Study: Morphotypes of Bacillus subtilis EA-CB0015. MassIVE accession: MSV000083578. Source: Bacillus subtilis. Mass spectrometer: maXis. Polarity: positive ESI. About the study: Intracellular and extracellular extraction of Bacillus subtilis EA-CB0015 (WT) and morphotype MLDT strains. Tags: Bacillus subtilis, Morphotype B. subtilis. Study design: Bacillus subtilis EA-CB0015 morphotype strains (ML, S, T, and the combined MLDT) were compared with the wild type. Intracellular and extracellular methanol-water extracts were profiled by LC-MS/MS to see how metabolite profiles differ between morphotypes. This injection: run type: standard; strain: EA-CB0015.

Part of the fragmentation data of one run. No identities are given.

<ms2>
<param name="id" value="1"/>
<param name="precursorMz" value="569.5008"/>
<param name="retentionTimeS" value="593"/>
<mz>158.1547 193.0789 256.2556 268.3010 269.3015 274.2714 275.2761 282.2771 283.2702 284.2924 285.2884 327.3353 506.5304 509.5148 522.5134 526.4829 530.5221 569.5059</mz>
<relInt>6 8 21 17 9 100 12 9 8 91 16 8 20 7 9 7 8 59</relInt>
</ms2>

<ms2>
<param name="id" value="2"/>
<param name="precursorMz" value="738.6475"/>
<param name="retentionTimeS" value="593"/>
<mz>457.3754 458.3798 738.6479</mz>
<relInt>31 9 100</relInt>
</ms2>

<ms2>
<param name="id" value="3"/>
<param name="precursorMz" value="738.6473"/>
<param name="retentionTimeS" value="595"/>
<mz>457.3745 458.3812 459.3884 738.6473</mz>
<relInt>32 5 1 100</relInt>
</ms2>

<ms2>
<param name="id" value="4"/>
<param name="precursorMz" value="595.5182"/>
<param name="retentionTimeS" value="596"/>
<mz>109.1027 115.0802 151.1399 212.0922 223.0966 254.2457 265.1084 266.2547 266.2870 268.3012 283.2704 294.2850 296.2641 309.3217 310.3120 327.3386 425.1325 595.5163</mz>
<relInt>6 7 7 8 9 13 6 6 6 6 9 6 6 7 35 9 6 100</relInt>
</ms2>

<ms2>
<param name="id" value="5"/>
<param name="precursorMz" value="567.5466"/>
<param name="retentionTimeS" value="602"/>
<mz>109.0286 161.1305 181.0778 195.0981 253.0043 274.2711 275.2740 282.2797 283.2776 284.2947 293.1736 299.2822 309.1021 310.3063 327.3342 345.1738 508.5028 565.6371</mz>
<relInt>5 6 5 4 4 100 27 19 6 7 4 5 5 11 5 4 4 5</relInt>
</ms2>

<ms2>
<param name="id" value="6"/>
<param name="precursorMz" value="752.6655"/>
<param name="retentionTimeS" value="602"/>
<mz>171.1416 172.1537 180.1339 203.1430 219.0659 285.2916 319.0748 324.2191 350.3352 383.2533 392.9476 394.2207 423.1906 471.3880 479.3708 585.3398 585.4437 752.6680</mz>
<relInt>6 6 5 5 6 6 5 6 7 6 6 5 7 21 6 9 6 100</relInt>
</ms2>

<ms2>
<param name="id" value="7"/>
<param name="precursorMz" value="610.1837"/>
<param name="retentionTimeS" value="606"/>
<mz>149.0437 167.0554 168.0570 221.0838 239.0945 240.0977 281.0503 285.0084 286.0096 299.0619 300.0596 318.3000 355.0696 356.0703 357.0686 373.0761 418.9952 419.9932</mz>
<relInt>16 68 18 18 98 20 15 83 21 66 21 27 100 41 14 12 37 14</relInt>
</ms2>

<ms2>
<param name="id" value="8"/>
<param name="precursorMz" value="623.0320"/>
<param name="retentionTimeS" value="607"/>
<mz>125.9886 282.2791 289.9442 294.2787 310.9933 331.9534 333.9395 351.9674 393.9674 395.9608 415.9652 455.9813 457.9841 475.9939 477.9919 540.0063 558.0164 623.0323</mz>
<relInt>10 13 9 58 9 32 9 11 38 14 16 28 10 17 45 100 24 81</relInt>
</ms2>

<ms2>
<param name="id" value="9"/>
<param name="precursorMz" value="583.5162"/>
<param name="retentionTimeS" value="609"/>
<mz>155.0710 158.1598 164.9175 209.0849 256.2626 268.2716 281.2932 282.2812 283.2609 290.2618 293.1092 296.1337 300.0111 308.2963 309.1292 318.3024 323.1422 583.5176</mz>
<relInt>6 7 6 8 13 6 7 8 9 6 5 6 5 6 6 16 7 100</relInt>
</ms2>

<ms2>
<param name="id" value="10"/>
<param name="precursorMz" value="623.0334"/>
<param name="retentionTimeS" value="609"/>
<mz>125.9938 287.9458 289.9480 294.2794 323.1548 331.9528 393.9700 411.9873 413.9723 415.9568 455.9914 456.9889 475.9945 477.9846 540.0020 541.0049 558.0187 623.0342</mz>
<relInt>18 14 13 25 12 21 24 12 16 11 23 11 18 42 99 14 29 100</relInt>
</ms2>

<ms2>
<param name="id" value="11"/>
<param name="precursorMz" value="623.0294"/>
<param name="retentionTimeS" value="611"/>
<mz>247.9410 291.9402 323.1489 331.9529 333.9525 351.9509 373.9668 393.9701 413.9709 415.9639 455.9835 457.9761 475.9936 477.9915 540.0081 541.0068 558.0139 623.0346</mz>
<relInt>12 10 8 17 12 9 9 36 21 16 30 11 28 27 100 12 37 70</relInt>
</ms2>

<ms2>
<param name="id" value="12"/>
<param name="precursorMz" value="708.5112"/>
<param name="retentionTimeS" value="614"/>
<mz>439.2001 440.2008 495.2649 496.2680 551.3286 552.3311 553.3387 607.3900 608.3944 609.4040 663.4565 664.4627 665.4594</mz>
<relInt>17 5 100 26 86 28 11 88 30 7 40 14 4</relInt>
</ms2>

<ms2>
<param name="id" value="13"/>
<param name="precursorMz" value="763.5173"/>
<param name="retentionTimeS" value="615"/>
<mz>98.0713 99.0794 100.1140 101.0717 132.9877 134.0244 163.1510 195.0008 223.0918 282.9469 485.4031 496.2717 607.3986 664.3231 666.3029 728.3737</mz>
<relInt>15 6 8 100 4 4 9 7 4 5 12 4 6 6 6 4</relInt>
</ms2>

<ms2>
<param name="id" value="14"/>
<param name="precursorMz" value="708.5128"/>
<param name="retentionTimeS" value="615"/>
<mz>439.2031 440.2051 495.2650 496.2689 497.2722 551.3278 552.3309 553.3364 607.3900 608.3929 609.4016 663.4518 664.4575 665.4579</mz>
<relInt>18 6 97 30 5 100 33 8 79 30 6 38 21 4</relInt>
</ms2>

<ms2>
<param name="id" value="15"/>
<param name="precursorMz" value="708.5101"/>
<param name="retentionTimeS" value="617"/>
<mz>439.2029 440.2025 495.2648 496.2665 497.2693 551.3281 552.3314 553.3338 607.3900 608.3936 609.3954 663.4542 664.4578</mz>
<relInt>21 5 98 26 5 100 34 7 74 29 6 45 16</relInt>
</ms2>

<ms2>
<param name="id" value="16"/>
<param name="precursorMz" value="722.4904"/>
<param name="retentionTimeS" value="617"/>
<mz>439.2012 495.2643 496.2686 551.3271 552.3295 607.3903 608.3946 663.4536 664.4561 685.4355 686.4402</mz>
<relInt>7 32 11 30 10 20 8 9 4 100 6</relInt>
</ms2>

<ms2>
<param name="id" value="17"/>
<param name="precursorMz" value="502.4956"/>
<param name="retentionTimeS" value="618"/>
<mz>95.0877 107.0838 109.1022 113.1169 123.0440 135.1196 137.1319 182.1871 184.2054 196.2061 208.2098 239.2330 247.2401 256.2648 257.2648 264.2668 265.2704 502.5002</mz>
<relInt>16 9 23 6 7 10 9 9 6 8 9 8 10 18 8 100 16 8</relInt>
</ms2>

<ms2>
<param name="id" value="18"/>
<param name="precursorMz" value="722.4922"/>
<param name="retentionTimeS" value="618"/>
<mz>439.2045 495.2657 496.2672 551.3283 552.3294 607.3892 608.3919 663.4483 664.4506 685.4343 686.4441</mz>
<relInt>7 28 12 26 12 17 8 7 5 100 9</relInt>
</ms2>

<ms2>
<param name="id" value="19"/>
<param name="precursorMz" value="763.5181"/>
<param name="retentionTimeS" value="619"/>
<mz>100.1106 101.0712 134.0346 180.1154 185.0521 195.0041 196.0979 197.0754 236.1374 256.2623 323.2095 350.3430 367.1550 466.3916 478.1306 664.3217 761.3923 761.5220</mz>
<relInt>6 100 8 8 6 6 6 9 7 6 7 7 8 6 6 12 6 9</relInt>
</ms2>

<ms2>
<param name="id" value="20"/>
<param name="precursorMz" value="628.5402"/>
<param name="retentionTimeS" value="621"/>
<mz>133.1028 194.1279 209.0762 221.1157 239.1294 283.2604 283.2806 304.2563 331.0490 335.2685 341.0193 356.0670 361.2702 362.2754 531.3906 559.5121 560.5248 628.5403</mz>
<relInt>4 4 4 4 5 4 4 4 4 13 4 4 4 3 4 6 4 100</relInt>
</ms2>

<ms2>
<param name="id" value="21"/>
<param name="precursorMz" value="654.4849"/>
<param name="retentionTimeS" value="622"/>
<mz>109.1022 123.1197 170.1943 239.2457 256.2678 266.2841 267.2864 288.2031 320.2498 420.4109 504.5113 505.5128 540.4850 542.4874</mz>
<relInt>7 8 4 6 5 100 13 4 4 5 45 21 12 5</relInt>
</ms2>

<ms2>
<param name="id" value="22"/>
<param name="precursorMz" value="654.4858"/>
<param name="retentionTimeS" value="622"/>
<mz>97.1029 109.1021 239.2350 256.2664 257.2639 266.2825 267.2899 361.2742 362.2846 362.3255 504.5125 505.5160 540.4925 541.4949 542.4867 654.4847</mz>
<relInt>5 5 7 8 5 100 14 5 4 7 46 21 14 6 5 4</relInt>
</ms2>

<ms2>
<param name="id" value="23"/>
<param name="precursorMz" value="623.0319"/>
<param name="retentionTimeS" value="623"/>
<mz>111.1204 226.9566 253.0964 263.1581 287.9462 351.9671 371.9660 393.9654 411.9741 413.9674 455.9797 477.9899 478.9893 540.0053 541.0098 558.0184 621.4162 623.0342</mz>
<relInt>8 8 7 8 14 10 7 29 8 8 17 36 12 100 16 30 11 83</relInt>
</ms2>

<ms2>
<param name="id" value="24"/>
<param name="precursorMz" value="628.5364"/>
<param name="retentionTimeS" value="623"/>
<mz>106.0814 135.1171 151.1510 157.1793 163.0634 213.0043 216.0529 223.0918 241.0289 293.1448 294.2776 297.1113 335.2705 339.0136 361.2876 570.2753 625.3316 628.5368</mz>
<relInt>3 5 3 3 4 4 3 4 3 3 16 3 11 4 8 3 3 100</relInt>
</ms2>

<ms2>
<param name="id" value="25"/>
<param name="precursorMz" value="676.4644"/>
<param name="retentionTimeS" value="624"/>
<mz>193.0901 294.2765 295.2904 296.2742 323.3018 339.3008 351.1752 360.3145 368.1712 383.1323 451.3094 495.2422 526.3702 526.4897 527.4998 528.4894 551.3251 607.3878</mz>
<relInt>6 28 11 6 7 5 6 5 6 6 8 6 6 100 34 9 10 5</relInt>
</ms2>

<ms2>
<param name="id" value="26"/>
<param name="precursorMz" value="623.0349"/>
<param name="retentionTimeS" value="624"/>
<mz>237.0839 247.9419 253.1327 269.9345 289.9511 291.9375 349.9587 352.9383 373.9617 393.9660 411.9782 413.9679 415.9680 455.9910 475.9948 477.9894 540.0067 558.0374</mz>
<relInt>14 10 11 10 13 18 12 10 19 20 14 14 10 22 38 36 100 36</relInt>
</ms2>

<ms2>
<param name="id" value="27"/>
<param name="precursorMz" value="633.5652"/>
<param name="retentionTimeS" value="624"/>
<mz>265.2510 282.2787 294.2777 295.2845 339.3046 340.2792 633.5567</mz>
<relInt>23 7 100 24 4 6 14</relInt>
</ms2>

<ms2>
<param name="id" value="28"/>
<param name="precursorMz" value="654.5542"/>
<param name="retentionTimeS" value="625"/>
<mz>123.1186 239.2433 256.2595 266.2834 267.2879 279.1269 283.2620 304.2577 361.2815 362.2806 362.3246 408.4238 504.5143 505.5148 540.4861 542.4896 654.5542</mz>
<relInt>1 1 2 18 3 1 1 2 13 3 2 1 10 5 3 1 100</relInt>
</ms2>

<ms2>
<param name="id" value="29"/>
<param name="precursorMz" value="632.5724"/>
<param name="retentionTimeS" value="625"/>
<mz>109.1043 182.1938 247.2373 265.2509 282.2765 294.2786 295.2804 323.3067 340.2784 629.5403</mz>
<relInt>4 5 5 22 5 100 19 5 13 7</relInt>
</ms2>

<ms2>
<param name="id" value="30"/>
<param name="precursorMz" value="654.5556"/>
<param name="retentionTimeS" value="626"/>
<mz>180.0781 233.0795 236.1055 251.1539 266.2805 267.2856 269.2525 282.2783 283.2557 304.2622 346.2721 361.1842 361.2788 362.2863 362.3255 504.5184 505.5262 654.5551</mz>
<relInt>1 1 1 1 7 2 2 1 2 2 1 1 17 4 5 3 1 100</relInt>
</ms2>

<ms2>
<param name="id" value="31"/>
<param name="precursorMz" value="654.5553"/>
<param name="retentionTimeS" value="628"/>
<mz>107.9682 252.9465 266.2860 267.2849 268.2962 282.2817 294.2764 304.2639 320.2491 340.9423 361.2813 362.2909 362.3251 504.4940 597.5322 598.5457 652.5378 654.5573</mz>
<relInt>3 3 5 3 3 3 3 3 3 3 12 6 6 3 7 2 4 100</relInt>
</ms2>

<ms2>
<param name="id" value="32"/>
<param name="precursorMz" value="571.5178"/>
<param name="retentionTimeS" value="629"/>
<mz>109.0926 121.1014 191.0261 195.1059 227.2145 263.1159 265.2523 268.2930 274.2710 275.2294 275.2701 276.2717 282.2753 323.1523 367.2003 437.2144 513.3444 571.5165</mz>
<relInt>10 5 6 5 5 5 6 5 23 5 7 11 9 6 5 5 5 100</relInt>
</ms2>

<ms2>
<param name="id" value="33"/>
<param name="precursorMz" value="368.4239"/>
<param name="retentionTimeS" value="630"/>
<mz>124.0930 169.9906 181.0781 238.1274 247.1440 309.1664 368.4225</mz>
<relInt>7 6 12 5 7 8 100</relInt>
</ms2>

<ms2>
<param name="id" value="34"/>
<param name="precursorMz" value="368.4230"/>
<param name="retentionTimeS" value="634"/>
<mz>111.0844 123.0809 129.9847 158.0107 176.0636 191.0981 202.1303 209.0765 221.1116 243.0690 256.1250 296.1528 310.1660 321.1318 368.4250</mz>
<relInt>8 8 7 9 8 6 7 5 5 6 5 5 8 6 100</relInt>
</ms2>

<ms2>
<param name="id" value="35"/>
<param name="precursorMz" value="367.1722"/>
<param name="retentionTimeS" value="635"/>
<mz>96.0507 123.0427 123.0864 183.0622 191.0236 209.0852 210.0361 233.0750 237.1044 259.0275 277.1223 279.1646 307.1371 309.1616 365.1838</mz>
<relInt>44 100 45 43 43 79 69 42 93 62 59 43 60 61 59</relInt>
</ms2>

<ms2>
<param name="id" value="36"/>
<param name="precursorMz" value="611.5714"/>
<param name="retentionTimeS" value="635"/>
<mz>189.1705 223.0962 237.1089 247.1278 255.2277 256.2644 257.2035 283.2614 284.2873 294.1319 300.2896 318.2978 319.3051 351.2051 441.1821 443.2368 609.3436 611.5686</mz>
<relInt>5 5 7 5 11 26 5 16 9 6 6 100 17 6 5 6 7 8</relInt>
</ms2>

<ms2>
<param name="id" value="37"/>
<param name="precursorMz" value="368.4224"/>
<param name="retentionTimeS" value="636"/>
<mz>121.0656 123.0461 137.0583 151.0425 168.1372 209.0767 280.1470 309.1595 313.1079 331.1862 368.4240</mz>
<relInt>8 6 7 6 5 10 10 6 5 5 100</relInt>
</ms2>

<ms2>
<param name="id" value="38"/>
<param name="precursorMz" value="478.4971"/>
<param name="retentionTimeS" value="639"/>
<mz>123.1165 156.1738 211.2082 212.2366 228.2322 240.2675 241.2697 256.2586 257.2643 268.2979 269.3038 478.4983</mz>
<relInt>4 4 8 5 12 90 15 14 10 100 19 79</relInt>
</ms2>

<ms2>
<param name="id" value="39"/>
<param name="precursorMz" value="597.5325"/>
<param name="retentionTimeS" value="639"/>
<mz>105.0720 106.9669 123.0415 125.0218 148.0865 163.0717 178.9019 205.0826 207.0768 317.2448 337.1283 339.1849 378.1640 395.1691 558.5098 558.5413 559.5239 597.5352</mz>
<relInt>6 5 8 5 5 5 5 6 6 5 7 7 5 6 6 6 6 100</relInt>
</ms2>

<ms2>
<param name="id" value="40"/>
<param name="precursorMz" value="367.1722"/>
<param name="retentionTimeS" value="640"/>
<mz>123.0403 158.9875 162.0628 165.0847 179.1063 193.0788 209.0818 221.0952 239.0875 259.1691 309.1319 347.1639 365.0153 365.1500 365.1888 367.1700</mz>
<relInt>51 50 48 52 64 45 77 53 44 67 46 48 44 100 63 44</relInt>
</ms2>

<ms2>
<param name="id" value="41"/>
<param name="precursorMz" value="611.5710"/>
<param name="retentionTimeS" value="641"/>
<mz>123.0424 153.0290 186.0543 197.0779 235.1247 255.2261 256.2588 257.2636 282.2854 283.2667 310.3114 316.2895 318.2958 319.3065 330.2888 341.3149 555.4617 609.3441</mz>
<relInt>8 7 6 11 7 16 20 9 7 20 8 6 100 10 7 6 6 10</relInt>
</ms2>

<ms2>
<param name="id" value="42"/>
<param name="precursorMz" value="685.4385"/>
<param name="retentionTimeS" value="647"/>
<mz>157.0287 168.9167 179.0776 191.0640 200.9775 236.9153 263.2214 269.1328 273.0880 283.2645 285.2567 348.2217 379.1704 401.3478 559.5221 683.4318 683.6069 685.4356</mz>
<relInt>9 7 7 11 7 7 7 7 8 10 7 7 7 14 8 9 59 100</relInt>
</ms2>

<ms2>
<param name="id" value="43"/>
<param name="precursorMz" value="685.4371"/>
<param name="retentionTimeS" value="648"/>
<mz>95.0898 167.0573 175.0350 179.0653 197.0837 209.0785 213.1648 248.9859 283.2633 284.2763 307.1414 383.2105 401.3596 420.3338 464.3606 562.3246 683.6094 685.4349</mz>
<relInt>6 7 11 9 6 7 5 5 10 8 5 5 7 6 6 5 32 100</relInt>
</ms2>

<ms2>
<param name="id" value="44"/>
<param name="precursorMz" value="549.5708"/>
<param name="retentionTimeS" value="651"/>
<mz>95.0894 100.1158 109.1033 111.0975 123.0365 193.0856 198.2219 256.2608 266.2407 266.2846 267.2856 268.2981 305.1559 380.3926 393.2063 489.2759 504.5082 505.4973</mz>
<relInt>9 6 12 6 6 6 8 19 6 100 29 7 6 8 6 7 38 16</relInt>
</ms2>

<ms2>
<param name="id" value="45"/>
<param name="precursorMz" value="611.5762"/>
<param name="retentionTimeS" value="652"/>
<mz>97.1026 184.9520 194.0867 219.1423 235.0749 237.1160 255.2306 256.2592 257.2669 264.0932 283.2648 318.1733 318.3005 319.2996 320.3065 341.1176 414.1686 609.3523</mz>
<relInt>5 4 5 5 4 5 17 15 8 5 14 4 100 21 7 4 4 7</relInt>
</ms2>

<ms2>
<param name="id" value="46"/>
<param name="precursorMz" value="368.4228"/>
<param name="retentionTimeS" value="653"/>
<mz>102.0927 156.0189 163.0754 170.0306 174.9932 185.8995 196.0659 209.0786 235.1227 237.1207 251.1198 253.1360 285.0070 308.1561 329.0403 368.4253</mz>
<relInt>4 4 4 4 4 4 5 10 5 4 5 3 4 4 4 100</relInt>
</ms2>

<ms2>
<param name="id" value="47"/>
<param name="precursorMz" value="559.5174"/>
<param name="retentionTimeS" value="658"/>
<mz>107.9767 119.0019 179.0201 185.1327 207.1037 223.0879 223.1331 230.9812 266.9930 277.1091 287.1471 293.1201 311.2986 322.9447 323.0954 389.2160 559.5129</mz>
<relInt>5 6 6 5 5 7 5 5 5 5 5 5 6 5 5 5 100</relInt>
</ms2>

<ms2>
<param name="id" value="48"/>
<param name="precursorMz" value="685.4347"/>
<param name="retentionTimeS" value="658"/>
<mz>114.0999 123.0430 132.9891 137.1306 165.0892 193.0833 237.1154 249.1009 283.2660 299.1334 302.1425 311.1464 311.2982 313.2997 319.0711 379.1359 560.5037 685.4299</mz>
<relInt>6 6 6 7 6 6 6 7 8 6 6 7 7 7 6 6 6 100</relInt>
</ms2>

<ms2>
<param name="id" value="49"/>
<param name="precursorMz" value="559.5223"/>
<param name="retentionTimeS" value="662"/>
<mz>132.9910 158.9522 172.0072 175.1108 177.0970 197.0807 203.1236 219.0236 257.0366 261.0744 264.2262 273.2641 310.1253 350.2103 354.9564 362.9714 369.1498 559.5201</mz>
<relInt>5 5 7 6 5 6 5 5 5 5 5 7 5 5 5 5 6 100</relInt>
</ms2>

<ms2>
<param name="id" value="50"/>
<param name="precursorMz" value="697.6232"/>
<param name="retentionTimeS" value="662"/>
<mz>162.9975 178.9032 180.0615 194.0960 217.0611 267.1353 316.9806 327.1462 352.2176 415.3612 416.3384 418.3655 434.3450 481.2713 557.5009 694.3923 695.5961 697.6230</mz>
<relInt>7 6 6 6 6 6 7 7 7 21 7 10 17 7 7 6 6 100</relInt>
</ms2>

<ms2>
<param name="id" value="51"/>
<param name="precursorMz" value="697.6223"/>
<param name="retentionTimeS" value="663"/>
<mz>132.9873 148.0334 151.0706 195.0768 228.9285 268.8230 281.1318 283.2632 299.2339 311.2852 323.1349 406.3435 415.3197 415.3658 416.3724 434.3615 435.3680 697.6190</mz>
<relInt>3 3 3 3 3 3 4 3 3 5 5 5 3 14 3 27 11 100</relInt>
</ms2>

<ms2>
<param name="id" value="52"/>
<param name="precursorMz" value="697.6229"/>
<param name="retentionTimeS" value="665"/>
<mz>106.9656 148.9280 157.0536 163.0736 201.0596 227.0130 300.2601 329.1788 351.1577 389.1832 415.3642 416.3675 434.3637 436.3751 560.5257 561.0697 650.5493 697.6230</mz>
<relInt>3 2 3 3 2 2 3 2 2 2 16 5 22 4 3 3 2 100</relInt>
</ms2>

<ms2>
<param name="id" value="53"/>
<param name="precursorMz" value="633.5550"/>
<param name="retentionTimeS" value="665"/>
<mz>115.0431 123.0428 124.0456 156.1834 165.0556 183.0691 193.0873 285.1279 307.1411 340.2858 341.2917 367.1754 396.8963 397.1805 520.5732 567.1978 601.5218 633.5569</mz>
<relInt>7 6 5 5 5 6 7 5 6 27 10 7 5 6 5 6 6 100</relInt>
</ms2>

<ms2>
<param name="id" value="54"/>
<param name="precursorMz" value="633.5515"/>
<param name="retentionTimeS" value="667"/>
<mz>158.9658 179.0708 190.8981 209.0723 211.0903 226.9566 235.0965 239.1561 291.2539 293.1046 340.2082 340.2845 341.2897 361.1296 590.5048 631.4601 631.5766 633.5496</mz>
<relInt>5 7 4 8 5 8 5 6 5 5 5 43 6 7 5 7 9 100</relInt>
</ms2>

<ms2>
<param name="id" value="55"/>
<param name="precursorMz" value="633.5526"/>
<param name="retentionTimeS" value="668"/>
<mz>123.0471 132.9849 158.9606 161.0160 189.0986 193.0836 199.0218 209.0774 217.0761 226.9463 305.1375 340.2846 350.2883 405.1277 415.2495 552.5119 631.5763 633.5541</mz>
<relInt>5 5 12 5 5 5 6 7 8 5 6 41 5 5 6 5 6 100</relInt>
</ms2>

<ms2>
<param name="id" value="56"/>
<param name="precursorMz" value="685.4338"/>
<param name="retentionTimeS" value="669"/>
<mz>121.0520 197.0823 226.9469 255.1287 256.9839 283.2612 293.1484 311.2883 325.2748 341.1683 344.2250 395.0013 430.2692 622.5403 682.1885 682.6041 683.4949 685.4334</mz>
<relInt>11 8 7 7 7 8 10 8 7 7 6 6 6 6 7 7 7 100</relInt>
</ms2>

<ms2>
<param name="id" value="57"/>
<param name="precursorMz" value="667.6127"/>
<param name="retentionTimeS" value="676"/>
<mz>142.0730 158.9629 167.0648 177.0579 226.9530 228.9870 251.1222 261.0803 267.0135 275.9435 283.2642 305.0046 309.2729 311.2986 323.0312 462.9823 463.3517 667.6096</mz>
<relInt>7 11 7 7 23 8 8 7 7 8 25 8 11 19 7 7 7 100</relInt>
</ms2>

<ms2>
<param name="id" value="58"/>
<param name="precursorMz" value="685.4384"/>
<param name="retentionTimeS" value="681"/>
<mz>135.1183 162.0554 170.1500 197.0580 205.0118 213.1611 272.0658 283.2681 306.2475 311.1453 311.2921 325.1639 353.1518 353.1994 574.4374 683.5321 683.5771 685.4339</mz>
<relInt>8 7 7 7 8 11 7 14 9 7 12 9 6 6 7 7 7 100</relInt>
</ms2>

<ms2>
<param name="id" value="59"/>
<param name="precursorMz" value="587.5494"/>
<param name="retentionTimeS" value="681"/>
<mz>201.0224 203.1019 205.9984 209.0752 245.9999 247.0201 254.1477 260.0881 296.2496 315.1890 317.0197 384.2590 390.1850 421.2245 431.3416 522.4877 585.5325 587.5428</mz>
<relInt>6 6 5 8 6 7 7 6 17 20 7 5 6 6 6 6 7 100</relInt>
</ms2>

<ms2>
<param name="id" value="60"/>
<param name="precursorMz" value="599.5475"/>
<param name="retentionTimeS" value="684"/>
<mz>132.9865 148.9430 176.0686 227.0334 256.9782 267.1205 296.3286 304.0087 307.1527 312.3249 317.1323 339.1152 365.2022 396.9195 483.0406 537.5245 541.5198 599.5519</mz>
<relInt>7 6 11 6 6 6 6 7 9 7 6 8 8 6 6 6 6 100</relInt>
</ms2>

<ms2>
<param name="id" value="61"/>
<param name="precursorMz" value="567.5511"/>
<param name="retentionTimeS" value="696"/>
<mz>189.0492 201.0940 230.2486 237.1182 251.0910 256.2552 274.2753 275.2777 281.2566 282.2791 283.2800 299.3149 310.3143 311.3185 327.3452 340.0824 565.2604 565.3039</mz>
<relInt>5 4 6 6 8 5 100 22 4 19 15 4 27 7 7 4 5 4</relInt>
</ms2>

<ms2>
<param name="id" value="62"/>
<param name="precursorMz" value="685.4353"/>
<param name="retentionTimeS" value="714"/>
<mz>137.0596 181.0609 181.0871 198.0939 205.0831 209.0789 221.1160 275.1546 291.1584 312.2921 326.1028 357.1942 369.1800 559.5276 559.9913 565.5272 683.4400 685.4296</mz>
<relInt>14 6 7 6 6 8 7 6 6 6 5 7 6 6 6 5 5 100</relInt>
</ms2>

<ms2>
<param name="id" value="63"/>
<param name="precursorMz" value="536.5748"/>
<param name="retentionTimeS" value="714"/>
<mz>154.1589 158.9673 165.0497 189.0095 193.0842 237.0048 256.2603 257.2691 277.1443 282.2793 319.1362 371.2136 385.2373 478.2479 493.2733 499.1902 501.7066 536.5734</mz>
<relInt>4 4 9 4 6 5 18 11 5 10 5 5 4 4 5 5 4 100</relInt>
</ms2>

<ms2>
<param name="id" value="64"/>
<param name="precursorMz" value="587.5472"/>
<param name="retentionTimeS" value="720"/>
<mz>132.9863 153.0496 153.0726 178.0036 179.1021 189.0244 207.0164 213.0063 245.0704 257.0887 266.9209 268.2870 272.8492 296.2769 333.1821 379.1927 585.4698 587.5493</mz>
<relInt>6 7 5 6 6 6 6 6 5 6 5 6 6 7 5 5 9 100</relInt>
</ms2>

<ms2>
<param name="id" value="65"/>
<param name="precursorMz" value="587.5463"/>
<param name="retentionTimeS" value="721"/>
<mz>95.0881 132.9862 151.0724 181.0921 184.9803 197.0741 201.0339 205.0271 221.1133 225.0392 291.0711 296.2543 315.1943 327.1304 359.0757 385.1187 585.4872 587.5491</mz>
<relInt>5 8 6 4 8 5 4 5 8 4 4 5 7 5 4 4 8 100</relInt>
</ms2>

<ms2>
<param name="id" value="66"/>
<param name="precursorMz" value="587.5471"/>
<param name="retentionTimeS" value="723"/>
<mz>151.1164 168.9846 195.0005 216.9352 226.9548 231.0605 233.0163 253.1450 260.1668 279.1197 295.0869 300.2920 301.1690 315.1804 384.2382 423.1852 465.2433 587.5494</mz>
<relInt>5 6 6 8 11 7 6 9 6 6 6 6 5 6 6 7 6 100</relInt>
</ms2>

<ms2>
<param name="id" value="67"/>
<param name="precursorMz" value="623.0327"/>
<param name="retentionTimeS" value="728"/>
<mz>125.9952 184.8910 204.9732 289.9432 331.9484 351.9575 353.9478 393.9682 394.9665 413.9743 415.9648 455.9858 457.9846 475.9961 477.9920 540.0062 558.0156 623.0295</mz>
<relInt>13 18 12 23 14 19 14 31 12 25 23 39 17 24 52 100 55 84</relInt>
</ms2>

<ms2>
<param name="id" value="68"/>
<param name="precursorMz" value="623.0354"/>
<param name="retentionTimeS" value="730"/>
<mz>206.9712 289.9404 331.9449 351.9548 352.9420 393.9694 413.9788 415.9742 455.9837 457.9762 475.9919 477.9888 540.0049 541.0072 558.0193 559.0101 559.0402 623.0309</mz>
<relInt>8 15 21 8 10 24 19 14 19 9 21 41 100 9 40 10 9 90</relInt>
</ms2>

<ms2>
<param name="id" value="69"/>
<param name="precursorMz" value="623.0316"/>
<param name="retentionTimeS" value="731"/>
<mz>216.9231 289.9419 329.9609 331.9500 333.9465 349.9631 351.9597 393.9735 413.9758 415.9725 455.9830 457.9724 475.9927 477.9904 540.0046 541.0012 558.0114 623.0311</mz>
<relInt>7 7 7 12 10 7 13 13 24 8 11 6 33 42 87 9 25 100</relInt>
</ms2>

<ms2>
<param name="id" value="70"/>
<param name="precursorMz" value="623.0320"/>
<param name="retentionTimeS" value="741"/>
<mz>269.9348 289.9462 331.9550 351.9608 353.9564 373.9691 393.9706 395.9655 413.9726 415.9700 455.9887 457.9843 475.9932 477.9893 540.0057 541.0103 558.0173 623.0354</mz>
<relInt>8 7 11 11 8 5 20 6 11 14 25 11 23 40 100 10 40 91</relInt>
</ms2>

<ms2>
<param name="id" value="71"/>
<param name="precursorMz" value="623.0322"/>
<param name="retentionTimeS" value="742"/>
<mz>125.9903 269.9318 289.9401 290.9264 331.9533 351.9576 393.9660 413.9754 415.9710 455.9857 457.9786 475.9915 477.9874 478.9827 540.0048 541.0055 558.0166 623.0321</mz>
<relInt>5 5 6 5 14 5 22 13 16 18 8 21 34 5 100 11 32 71</relInt>
</ms2>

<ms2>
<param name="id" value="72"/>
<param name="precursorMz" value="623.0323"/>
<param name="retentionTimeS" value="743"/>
<mz>287.9469 289.9449 290.9269 291.9398 331.9537 351.9585 353.9551 393.9707 413.9734 415.9714 455.9871 457.9817 475.9936 477.9896 540.0057 541.0078 558.0171 623.0315</mz>
<relInt>7 8 6 6 16 7 7 24 16 15 17 7 26 38 100 14 33 90</relInt>
</ms2>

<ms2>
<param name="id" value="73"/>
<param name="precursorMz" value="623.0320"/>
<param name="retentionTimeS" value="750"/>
<mz>289.9421 291.9391 331.9525 351.9592 353.9536 393.9693 413.9760 415.9716 455.9857 457.9828 475.9941 477.9885 478.9913 494.0038 540.0068 541.0093 558.0164 623.0323</mz>
<relInt>9 5 14 8 4 23 14 11 20 7 22 37 4 4 100 14 33 88</relInt>
</ms2>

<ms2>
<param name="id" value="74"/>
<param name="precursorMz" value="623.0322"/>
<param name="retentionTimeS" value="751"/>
<mz>269.9362 287.9482 289.9452 331.9532 351.9573 353.9539 393.9705 413.9751 415.9712 455.9860 457.9840 475.9932 477.9891 478.9867 540.0056 541.0071 558.0156 623.0313</mz>
<relInt>4 5 8 14 8 6 21 15 14 22 7 21 34 5 100 12 32 91</relInt>
</ms2>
